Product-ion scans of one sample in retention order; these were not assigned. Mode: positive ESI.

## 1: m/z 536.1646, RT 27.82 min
299.061 | 100
281.050 | 57
149.044 | 49
415.035 | 44
344.975 | 21
359.027 | 16
167.055 | 14
223.063 | 10
221.083 | 10
341.017 | 8
239.094 | 7
326.964 | 4

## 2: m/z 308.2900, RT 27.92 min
291.283 | 100
273.272 | 37
290.347 | 9
168.154 | 5
198.152 | 5

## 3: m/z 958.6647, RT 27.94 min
941.776 | 100
311.335 | 45
940.883 | 11
942.678 | 6

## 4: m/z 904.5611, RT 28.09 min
687.448 | 100
487.331 | 46
641.605 | 43
827.661 | 37
255.211 | 35
441.382 | 22
455.501 | 19
769.615 | 14
627.446 | 11
301.152 | 11
287.230 | 9
886.488 | 7
887.500 | 5

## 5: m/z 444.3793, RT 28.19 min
426.395 | 100
427.350 | 99
359.134 | 21
384.273 | 17
325.285 | 17
409.359 | 16
304.327 | 15
318.250 | 12
387.323 | 11
370.342 | 11
386.338 | 11
311.215 | 10
416.210 | 9
385.285 | 9

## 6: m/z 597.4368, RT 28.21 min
580.563 | 100
579.523 | 87
539.535 | 32
219.279 | 32
537.321 | 27
284.259 | 18
523.505 | 16
512.383 | 14
283.290 | 13
565.426 | 13
541.400 | 9
538.452 | 9
572.511 | 9
509.384 | 8

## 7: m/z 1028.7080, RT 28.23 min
227.244 | 100
1011.908 | 68
331.362 | 11
1011.274 | 9
924.615 | 7
337.410 | 7
485.468 | 7
287.223 | 7
271.273 | 7
255.278 | 6
785.659 | 6
503.501 | 5
415.487 | 5

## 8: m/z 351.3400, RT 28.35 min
319.376 | 100
333.367 | 17
293.282 | 8

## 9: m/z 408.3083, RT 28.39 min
250.184 | 100
221.147 | 79
266.161 | 70
362.311 | 69
406.345 | 40
249.149 | 26
390.377 | 23
222.159 | 21
220.165 | 17
389.455 | 11
294.098 | 9
334.297 | 9
248.142 | 8
391.325 | 7

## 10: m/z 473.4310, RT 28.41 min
417.281 | 100
455.416 | 68
456.390 | 44
418.356 | 15
399.354 | 12
415.251 | 10
347.346 | 9
458.311 | 8
441.426 | 8
445.492 | 8
457.259 | 8
427.299 | 7
244.286 | 7
389.242 | 7

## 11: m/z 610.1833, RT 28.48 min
355.069 | 100
285.009 | 28
221.083 | 26
299.061 | 21
149.044 | 16
239.094 | 16
281.050 | 13
415.036 | 10
400.983 | 10
418.994 | 7
167.055 | 5
344.975 | 5

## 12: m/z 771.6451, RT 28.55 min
754.565 | 100
753.610 | 61
673.587 | 33
727.925 | 20
712.580 | 17
699.308 | 16
735.612 | 16
686.614 | 14
184.124 | 13
353.290 | 13
711.612 | 13
697.378 | 12
713.524 | 12
700.759 | 11

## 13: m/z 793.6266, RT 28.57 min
793.622 | 100
608.778 | 26
775.703 | 25
606.923 | 16
733.863 | 10
761.689 | 10
776.590 | 9
673.608 | 9
652.596 | 9
709.058 | 9
699.744 | 8
735.691 | 7
730.489 | 7
771.538 | 6

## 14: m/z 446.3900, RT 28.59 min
430.169 | 100
428.402 | 41
429.298 | 32
437.798 | 27
346.236 | 13
342.081 | 9
388.400 | 7
373.378 | 5
411.291 | 5
390.308 | 5
244.143 | 5
345.312 | 5

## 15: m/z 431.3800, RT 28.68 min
98.984 | 100
312.297 | 96
208.952 | 41
311.293 | 28
210.949 | 19
361.025 | 11
320.918 | 8
343.013 | 5
413.075 | 5

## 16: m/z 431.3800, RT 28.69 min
312.272 | 100
244.146 | 66
320.886 | 61
413.344 | 50
318.886 | 31
311.321 | 28
173.055 | 18
343.022 | 17
228.224 | 16
209.020 | 14
403.390 | 9
321.822 | 6
163.136 | 5
395.273 | 5

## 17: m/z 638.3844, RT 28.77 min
582.340 | 100
620.451 | 17
581.323 | 14
580.637 | 8
621.553 | 5

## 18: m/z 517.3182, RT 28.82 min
499.437 | 100
391.272 | 53
377.211 | 46
485.527 | 19
459.454 | 19
311.261 | 15
251.118 | 14
457.278 | 12
509.021 | 12
500.430 | 11
443.416 | 10
461.297 | 10
471.496 | 9
498.427 | 9

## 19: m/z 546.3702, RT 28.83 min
487.278 | 100
104.107 | 61
133.085 | 39
291.230 | 19
121.064 | 18
247.205 | 16
210.184 | 16
165.090 | 13
146.982 | 10
177.111 | 10
403.199 | 10
209.117 | 7
403.227 | 7
497.196 | 6

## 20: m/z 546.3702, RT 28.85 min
529.498 | 100
528.648 | 40
487.379 | 16
459.435 | 14
486.465 | 11
527.558 | 11
511.416 | 11
537.938 | 9
488.542 | 8
255.081 | 5
403.352 | 5

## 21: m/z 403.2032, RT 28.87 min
347.181 | 100
385.371 | 18
329.315 | 6
291.124 | 5
348.145 | 4

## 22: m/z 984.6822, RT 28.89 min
227.202 | 100
967.810 | 60
199.227 | 33
966.551 | 13
255.316 | 11
359.397 | 9
331.319 | 8
968.837 | 6
487.480 | 6
287.262 | 5
283.279 | 5
503.433 | 5
228.172 | 5

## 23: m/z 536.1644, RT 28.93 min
299.061 | 100
281.050 | 60
149.044 | 51
415.035 | 46
344.975 | 21
359.028 | 16
167.055 | 14
223.063 | 10
221.084 | 10
341.017 | 8
239.094 | 7
326.965 | 5

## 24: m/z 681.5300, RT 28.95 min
594.424 | 100
133.085 | 47
510.367 | 26
681.528 | 13
177.111 | 11
184.072 | 7
102.127 | 6
117.091 | 5
124.081 | 4
376.261 | 4

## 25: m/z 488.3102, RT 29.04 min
445.304 | 100
471.355 | 10
427.371 | 8
470.403 | 7

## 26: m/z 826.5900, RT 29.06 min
809.676 | 100
311.298 | 27
808.973 | 11

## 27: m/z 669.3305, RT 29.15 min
613.267 | 100
369.181 | 76
557.205 | 40
669.329 | 39
181.025 | 13
301.155 | 12
313.119 | 10
501.141 | 5
245.093 | 4
283.108 | 4

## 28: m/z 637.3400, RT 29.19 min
637.342 | 100
581.283 | 54
353.186 | 41
133.086 | 11
525.222 | 8
177.111 | 4
297.124 | 3
165.031 | 3
525.156 | 2

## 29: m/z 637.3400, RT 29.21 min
581.343 | 100
629.076 | 31
353.190 | 8
525.244 | 5

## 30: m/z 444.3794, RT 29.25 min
325.330 | 100
426.341 | 82
318.206 | 64
311.293 | 61
192.067 | 45
426.387 | 42
149.059 | 39
282.195 | 39
268.263 | 39
191.173 | 39
103.039 | 38
106.890 | 37
171.869 | 37
134.931 | 36

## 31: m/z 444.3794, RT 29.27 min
427.378 | 100
426.378 | 91
409.209 | 29
384.459 | 25
318.268 | 24
386.388 | 24
388.335 | 20
429.142 | 11
412.359 | 11
398.417 | 9
399.339 | 8
339.285 | 7
387.319 | 6
353.358 | 6

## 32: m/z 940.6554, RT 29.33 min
227.151 | 100
199.123 | 42
923.700 | 36
922.856 | 11
566.143 | 9
856.608 | 7
459.296 | 5

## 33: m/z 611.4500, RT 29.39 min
356.069 | 100
355.069 | 70
221.083 | 24
299.061 | 17
149.044 | 14
416.035 | 14
285.009 | 13
239.094 | 13
300.061 | 13
222.084 | 12
286.009 | 10
281.051 | 9
401.983 | 8
240.095 | 8

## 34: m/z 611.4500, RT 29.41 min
356.065 | 100
594.471 | 96
355.048 | 79
357.080 | 31
593.403 | 11
578.169 | 7
281.098 | 6
372.128 | 6
371.066 | 5
221.060 | 5
579.253 | 4

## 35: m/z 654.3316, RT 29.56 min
637.436 | 100
636.827 | 4

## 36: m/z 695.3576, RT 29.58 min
677.534 | 100
637.434 | 90
594.470 | 34
597.571 | 30
635.574 | 30
676.718 | 29
678.497 | 24
639.479 | 22
593.629 | 18
634.857 | 18
621.476 | 17
559.796 | 16
309.300 | 12
508.752 | 12

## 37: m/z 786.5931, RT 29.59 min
311.293 | 100
184.073 | 37
133.086 | 10

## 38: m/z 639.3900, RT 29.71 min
594.565 | 100
621.555 | 72
583.508 | 63
579.535 | 39
582.579 | 32
630.704 | 31
581.588 | 28

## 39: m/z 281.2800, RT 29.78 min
281.278 | 100
263.215 | 45
207.133 | 14
224.914 | 10
235.180 | 10
168.795 | 7
123.137 | 7
109.132 | 6
264.213 | 5
221.111 | 5
205.132 | 5
137.148 | 5
111.148 | 4
97.130 | 4

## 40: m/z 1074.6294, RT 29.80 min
833.571 | 100
989.676 | 44
549.442 | 28
1057.139 | 21
856.540 | 20
992.634 | 18
834.339 | 16
1057.964 | 16
1043.574 | 16
1014.861 | 15
976.592 | 15
265.276 | 14
700.966 | 11
1041.172 | 10

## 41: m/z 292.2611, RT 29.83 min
292.260 | 100
274.178 | 4
123.117 | 2
110.104 | 2
109.101 | 2
124.120 | 2
260.235 | 2
95.085 | 1
274.262 | 1
121.101 | 1
106.891 | 1
133.101 | 1
112.052 | 1
271.708 | 1

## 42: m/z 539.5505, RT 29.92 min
270.278 | 100
522.293 | 74
521.588 | 29
506.191 | 23
523.276 | 15
507.230 | 8
479.381 | 6
283.073 | 5

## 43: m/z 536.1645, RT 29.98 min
299.061 | 100
281.051 | 59
149.045 | 49
415.036 | 45
344.976 | 21
359.028 | 17
167.055 | 15
221.084 | 10
223.063 | 10
341.017 | 8
239.094 | 7
326.965 | 4

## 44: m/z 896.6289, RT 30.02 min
227.159 | 100
199.080 | 62
879.635 | 51
878.533 | 11
711.698 | 9
487.396 | 8
531.341 | 6
459.399 | 5
331.159 | 4
503.351 | 4

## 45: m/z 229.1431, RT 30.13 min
212.183 | 100
194.210 | 98
211.211 | 34
210.259 | 7
193.182 | 6
183.213 | 5

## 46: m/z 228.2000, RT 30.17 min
211.141 | 100
193.170 | 96
175.157 | 34
210.170 | 17
211.837 | 6

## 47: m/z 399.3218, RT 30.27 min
299.231 | 100
255.114 | 59
381.294 | 49
343.303 | 36
382.386 | 25
273.189 | 21
198.999 | 19
311.339 | 19
129.038 | 10
149.142 | 9
363.380 | 8
371.370 | 7
353.340 | 6
339.305 | 6

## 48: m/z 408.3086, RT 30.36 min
390.395 | 100
362.327 | 75
250.177 | 75
221.163 | 70
266.294 | 45
249.107 | 32
391.362 | 27
220.171 | 27
222.202 | 23
294.187 | 19
376.457 | 14
295.237 | 10
251.111 | 7
363.416 | 6

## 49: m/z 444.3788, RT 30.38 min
427.459 | 100
388.327 | 90
384.336 | 69
311.892 | 45
311.236 | 44
386.709 | 37
318.257 | 35
370.734 | 30
185.175 | 29
387.370 | 23
230.271 | 18
399.417 | 17
286.266 | 16
223.227 | 16

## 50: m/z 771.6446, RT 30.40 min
754.526 | 100
753.610 | 96
711.325 | 43
712.767 | 40
673.563 | 40
497.231 | 38
728.573 | 38
736.673 | 35
613.566 | 32
755.510 | 25
739.447 | 23
713.677 | 23
633.461 | 23
735.605 | 22

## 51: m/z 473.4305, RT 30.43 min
473.435 | 100
455.367 | 64
417.199 | 44
456.312 | 34
413.192 | 12
174.055 | 9
437.381 | 8
415.390 | 8
418.131 | 8
457.314 | 7
438.344 | 7
429.185 | 7
464.316 | 6
351.076 | 5

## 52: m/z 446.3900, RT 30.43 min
163.122 | 100
360.026 | 44
149.060 | 29
342.017 | 21
428.355 | 20
399.332 | 16
109.100 | 14
149.045 | 14
132.081 | 13
359.023 | 12
257.148 | 12
320.834 | 11
296.045 | 11
359.094 | 11

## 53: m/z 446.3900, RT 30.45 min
430.209 | 100
428.475 | 37
429.422 | 34
414.489 | 8
390.373 | 6
320.367 | 6
411.422 | 4
342.168 | 4
400.384 | 4

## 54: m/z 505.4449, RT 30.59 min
393.387 | 100
281.233 | 26
487.474 | 6
394.113 | 6
351.400 | 4

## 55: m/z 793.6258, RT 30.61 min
775.760 | 100
608.703 | 48
734.616 | 22
733.506 | 21
776.411 | 21
735.679 | 20
381.401 | 18
649.740 | 18
315.258 | 14
495.069 | 13
718.564 | 13
701.674 | 12
750.305 | 11
748.545 | 11

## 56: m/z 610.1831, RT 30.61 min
355.069 | 100
285.009 | 36
221.083 | 28
299.061 | 25
149.044 | 23
239.094 | 18
281.050 | 15
400.983 | 13
415.035 | 10
418.994 | 8
227.200 | 7
344.975 | 7
171.137 | 7
307.188 | 6

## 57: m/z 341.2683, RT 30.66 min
323.283 | 100
267.276 | 55
341.273 | 54
229.143 | 41
116.993 | 22
324.308 | 17
299.296 | 11
305.345 | 10
281.260 | 9
285.291 | 8
249.221 | 5
209.142 | 5

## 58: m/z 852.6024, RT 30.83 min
227.155 | 100
199.089 | 56
835.656 | 46
834.657 | 8
487.402 | 6
765.625 | 5
459.332 | 5

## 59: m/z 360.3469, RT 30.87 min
115.053 | 100
343.281 | 38
305.106 | 28
342.247 | 27
191.136 | 24
316.393 | 14
97.045 | 13
304.202 | 12
151.191 | 9
155.110 | 8
255.181 | 7
328.343 | 7
192.236 | 7
325.312 | 7

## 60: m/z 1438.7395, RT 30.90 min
1421.828 | 100
853.633 | 22
1177.770 | 18
1137.808 | 16
609.412 | 10
569.352 | 8
893.689 | 7
1422.850 | 5

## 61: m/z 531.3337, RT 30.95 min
475.259 | 100
309.160 | 15
441.252 | 10
419.197 | 7
443.230 | 5
418.293 | 4

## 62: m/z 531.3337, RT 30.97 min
475.335 | 100
513.576 | 17
473.507 | 5
401.293 | 4

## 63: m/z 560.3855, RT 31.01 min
542.544 | 100
543.451 | 82
502.389 | 28
475.410 | 20
541.601 | 15
525.452 | 15
500.510 | 15
448.538 | 13
501.352 | 12
551.780 | 12
474.660 | 11
473.371 | 10
503.460 | 9
497.675 | 9

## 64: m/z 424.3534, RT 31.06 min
377.405 | 100
406.352 | 73
378.366 | 28
407.341 | 24
392.381 | 23
364.342 | 9
352.315 | 9
366.353 | 8
368.245 | 8
388.354 | 6
389.338 | 4

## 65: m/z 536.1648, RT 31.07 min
299.061 | 100
281.050 | 60
149.044 | 50
415.035 | 46
344.975 | 21
359.027 | 15
167.055 | 15
223.063 | 11
221.083 | 10
341.017 | 9
239.094 | 7

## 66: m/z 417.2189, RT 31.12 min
361.198 | 100
363.203 | 15
375.237 | 10
399.349 | 8
319.142 | 7
305.194 | 5

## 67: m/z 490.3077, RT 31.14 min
472.412 | 100
473.376 | 54
455.363 | 31
432.441 | 12
458.500 | 11
444.494 | 9
430.517 | 8
454.434 | 8
402.384 | 8
481.948 | 7
434.306 | 7
429.768 | 6
471.326 | 6
416.456 | 5

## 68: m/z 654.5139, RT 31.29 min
637.582 | 100
311.318 | 29
636.567 | 7

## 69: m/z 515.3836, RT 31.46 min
497.437 | 100
459.295 | 46
498.343 | 41
455.333 | 23
483.269 | 19
457.385 | 16
479.263 | 12
427.246 | 12
389.163 | 9
471.444 | 9
507.177 | 8
430.239 | 8
415.254 | 8
473.518 | 8

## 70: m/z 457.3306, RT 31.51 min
331.190 | 100
195.093 | 12
439.389 | 6

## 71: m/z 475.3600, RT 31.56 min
419.224 | 100
195.137 | 78
196.140 | 55
363.161 | 41
418.221 | 30
362.158 | 26
109.101 | 8
361.154 | 6
306.095 | 5
307.098 | 5
151.147 | 4

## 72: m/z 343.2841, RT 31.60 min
325.293 | 100
231.095 | 94
119.078 | 32
301.347 | 15
243.149 | 11
217.218 | 10
326.161 | 9
101.038 | 8
259.254 | 8
307.300 | 6
287.175 | 6
213.112 | 5
283.355 | 5
189.083 | 4

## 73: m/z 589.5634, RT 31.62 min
571.491 | 100
306.379 | 96
572.651 | 47
502.587 | 42
531.410 | 29
311.352 | 24
529.490 | 24
505.317 | 23
504.534 | 20
557.559 | 18
543.526 | 16
545.802 | 15
573.548 | 15
461.767 | 13

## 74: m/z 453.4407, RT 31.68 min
435.522 | 100
233.113 | 46
436.370 | 29
417.291 | 17
191.127 | 16
421.375 | 16
393.349 | 15
365.220 | 13
397.293 | 13
411.336 | 10
331.307 | 8
395.488 | 7
327.257 | 7
407.260 | 6

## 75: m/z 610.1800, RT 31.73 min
311.294 | 100
355.069 | 68
285.009 | 32
221.084 | 22
299.061 | 20
149.044 | 16
239.094 | 14
281.051 | 11
400.984 | 10
418.994 | 7
415.035 | 6
344.975 | 5
167.055 | 5
133.086 | 4

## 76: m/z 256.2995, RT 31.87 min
239.194 | 100
196.191 | 32
214.126 | 28
221.176 | 18
167.109 | 13
225.093 | 11
201.062 | 11
210.165 | 10
83.062 | 9
220.132 | 8
211.122 | 7
98.110 | 6
170.095 | 5
109.094 | 5

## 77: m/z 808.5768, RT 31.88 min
227.200 | 100
199.168 | 100
184.073 | 26
255.231 | 8
171.137 | 7

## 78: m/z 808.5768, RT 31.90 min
227.213 | 100
791.719 | 66
199.159 | 64
749.720 | 27
790.787 | 16
623.754 | 12
255.276 | 12
184.131 | 9
487.390 | 8
721.630 | 7
171.135 | 5
625.660 | 5
227.932 | 4

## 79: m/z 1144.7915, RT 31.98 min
1127.902 | 100
359.320 | 29
1127.043 | 28
901.726 | 19
255.170 | 18
271.268 | 14
1144.803 | 14
945.702 | 9
575.422 | 9
331.252 | 8
531.452 | 7
795.934 | 6
375.314 | 5

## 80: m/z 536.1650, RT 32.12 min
299.061 | 100
281.050 | 59
149.044 | 51
415.035 | 47
344.975 | 20
167.055 | 16
359.028 | 15
221.084 | 11
223.063 | 11
341.017 | 8
239.094 | 7
326.965 | 5

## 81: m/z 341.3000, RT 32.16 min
323.342 | 100
285.301 | 78
228.264 | 55
267.270 | 44
95.084 | 18
109.110 | 18
123.119 | 11
137.150 | 8
324.225 | 7
154.171 | 6
253.251 | 5
171.132 | 4
209.170 | 4

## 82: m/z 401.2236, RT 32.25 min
345.184 | 100
383.342 | 31
311.373 | 24
312.357 | 11
384.383 | 8
346.245 | 8
365.411 | 8
382.450 | 5
343.218 | 4
289.247 | 4

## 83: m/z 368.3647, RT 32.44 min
350.404 | 100
319.375 | 23
351.340 | 12
323.371 | 11
327.202 | 10
308.344 | 9
295.366 | 8
301.334 | 8
341.336 | 8
336.386 | 6
337.374 | 6
284.290 | 4
333.402 | 4

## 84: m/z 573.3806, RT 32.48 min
555.497 | 100
556.390 | 40
515.477 | 38
461.370 | 29
513.373 | 23
554.554 | 20
469.360 | 19
517.490 | 17
457.425 | 17
485.504 | 17
537.417 | 16
202.119 | 14
499.344 | 13
541.458 | 12

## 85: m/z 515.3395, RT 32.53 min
459.264 | 100
441.254 | 33
403.202 | 20
385.191 | 5
347.140 | 5

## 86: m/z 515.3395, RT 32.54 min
459.290 | 100
441.294 | 19
497.459 | 12

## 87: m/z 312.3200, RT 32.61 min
295.355 | 100
294.334 | 48
276.338 | 25

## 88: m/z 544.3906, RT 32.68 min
527.401 | 100
526.438 | 91
457.316 | 54
488.458 | 43
509.453 | 25
508.336 | 23
484.503 | 21
486.405 | 21
535.473 | 17
512.017 | 15
485.417 | 13
525.495 | 13
500.175 | 11
467.202 | 11

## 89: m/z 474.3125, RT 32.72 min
418.289 | 100
457.336 | 56
325.334 | 9
362.193 | 7
456.531 | 5

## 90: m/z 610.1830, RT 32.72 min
355.069 | 100
285.009 | 90
221.083 | 49
299.061 | 47
149.044 | 43
239.094 | 33
281.050 | 27
400.983 | 22
418.994 | 16
344.975 | 16
167.055 | 13
266.998 | 12
415.035 | 7
225.042 | 7

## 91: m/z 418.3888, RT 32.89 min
131.050 | 100
362.223 | 44
401.311 | 41
400.346 | 40
113.090 | 25
361.391 | 12
383.242 | 8
191.163 | 8
95.119 | 7
317.396 | 7
287.333 | 6
132.111 | 6
109.127 | 5
333.321 | 4

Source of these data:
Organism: Homo sapiens
MS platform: LTQ Orbitrap Velos
Preparation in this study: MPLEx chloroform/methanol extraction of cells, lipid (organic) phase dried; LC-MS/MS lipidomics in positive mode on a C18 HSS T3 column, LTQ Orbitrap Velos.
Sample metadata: treatment: icMERS-CoV infection; method: lipidomics LC-MS/MS, HSST3 column, positive mode; time: 0 h; material: primary lung fibroblasts
Title: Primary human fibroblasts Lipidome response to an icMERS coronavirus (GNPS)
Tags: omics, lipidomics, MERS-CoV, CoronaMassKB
